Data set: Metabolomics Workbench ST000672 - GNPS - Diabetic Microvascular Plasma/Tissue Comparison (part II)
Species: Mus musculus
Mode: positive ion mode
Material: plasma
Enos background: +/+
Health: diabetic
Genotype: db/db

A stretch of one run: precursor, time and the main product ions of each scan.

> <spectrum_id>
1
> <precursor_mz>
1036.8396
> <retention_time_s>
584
mass/charge	Rel. Int.
88.1129	7
579.5338	2
622.4847	1
649.5013	1
649.5389	4
848.6871	2
923.6690	1
959.7751	1
976.6845	3
976.7178	1
977.6629	2
985.8465	2
1001.7799	1
1018.8972	2
1036.8295	100
//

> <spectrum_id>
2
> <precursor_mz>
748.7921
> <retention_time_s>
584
mass/charge	Rel. Int.
59.0620	2
88.1133	32
102.1254	2
143.1543	1
184.0727	1
369.3565	2
607.5718	2
713.6895	2
731.5385	1
731.6816	2
731.7294	7
731.7719	29
748.7948	100
//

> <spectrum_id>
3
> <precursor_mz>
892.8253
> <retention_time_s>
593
mass/charge	Rel. Int.
311.2447	6
313.2732	8
339.2906	4
451.3760	5
467.3698	5
547.4719	100
549.4873	17
571.4692	8
573.4834	29
575.5020	47
577.5184	64
579.5355	12
591.4957	17
593.5120	37
595.4697	13
597.4907	4
601.5201	27
603.5355	13
605.5507	6
619.4746	16
619.5280	32
621.4849	14
623.5054	17
625.5184	4
647.5034	11
857.7527	15
875.7090	33
875.7609	24
//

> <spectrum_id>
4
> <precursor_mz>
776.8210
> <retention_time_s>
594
mass/charge	Rel. Int.
88.1125	35
88.1233	4
102.1299	22
132.1393	3
184.0732	28
716.6528	7
741.7004	84
741.7803	7
759.7183	11
759.7455	11
759.7750	100
776.8178	99
//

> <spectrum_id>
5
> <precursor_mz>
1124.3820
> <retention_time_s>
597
mass/charge	Rel. Int.
88.1126	19
184.0716	9
184.0837	2
185.0777	4
796.6711	4
951.7419	13
1106.6188	5
1124.3733	100
//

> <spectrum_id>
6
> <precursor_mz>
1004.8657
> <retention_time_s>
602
mass/charge	Rel. Int.
88.1140	1
100.1146	1
102.1298	17
1001.6542	1
1004.8611	100
//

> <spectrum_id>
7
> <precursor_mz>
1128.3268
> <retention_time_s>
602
mass/charge	Rel. Int.
147.0654	1
207.0330	1
221.0845	3
267.0007	1
281.0511	5
295.1038	2
341.0186	3
355.0723	12
369.1225	1
415.0377	1
429.0887	13
503.1064	4
577.1279	1
651.1487	1
1111.2898	4
1128.3157	100
//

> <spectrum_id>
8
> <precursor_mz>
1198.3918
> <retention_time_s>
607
mass/charge	Rel. Int.
88.1127	19
339.2910	2
601.5162	23
625.5105	2
625.5352	1
647.5085	20
649.5231	18
929.7481	3
929.7759	10
946.7874	13
1198.3843	100
//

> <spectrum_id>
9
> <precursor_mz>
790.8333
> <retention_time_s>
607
mass/charge	Rel. Int.
88.1134	23
102.1413	2
184.0779	24
185.0757	4
493.4380	5
755.7836	3
773.7516	5
773.7925	11
773.8219	26
790.8350	100
//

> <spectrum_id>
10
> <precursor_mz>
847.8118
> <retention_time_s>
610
mass/charge	Rel. Int.
239.2363	2
261.2212	3
263.2374	4
264.2396	2
313.2744	3
314.2783	2
547.4719	25
548.4756	43
549.4874	53
550.4899	82
551.5031	16
552.5079	30
573.4871	61
574.4904	100
575.5024	49
576.5056	87
577.5178	7
578.5219	14
601.5190	14
602.5225	36
812.7198	10
830.7313	35
845.0468	5
//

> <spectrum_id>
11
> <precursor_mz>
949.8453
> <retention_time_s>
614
mass/charge	Rel. Int.
311.2394	5
313.2623	6
337.2752	5
339.2894	9
340.2933	5
575.5053	21
576.5084	33
601.5206	29
602.5248	51
603.5372	60
604.5400	100
624.5121	4
625.5220	4
626.5215	10
627.5356	7
628.5396	14
629.5514	12
630.5555	21
648.5084	8
649.5211	31
650.5243	71
651.5361	21
652.5398	44
675.5305	12
676.5400	24
914.7709	7
932.7811	93
946.7754	7
//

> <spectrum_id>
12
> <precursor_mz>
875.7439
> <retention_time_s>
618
mass/charge	Rel. Int.
263.2375	4
264.2411	2
265.2531	3
313.2740	3
339.2904	2
574.4907	3
575.5035	71
576.5066	100
577.5188	57
578.5216	85
601.5189	59
602.5224	96
603.5353	13
604.5381	29
840.7527	5
858.7643	33
872.9949	5
//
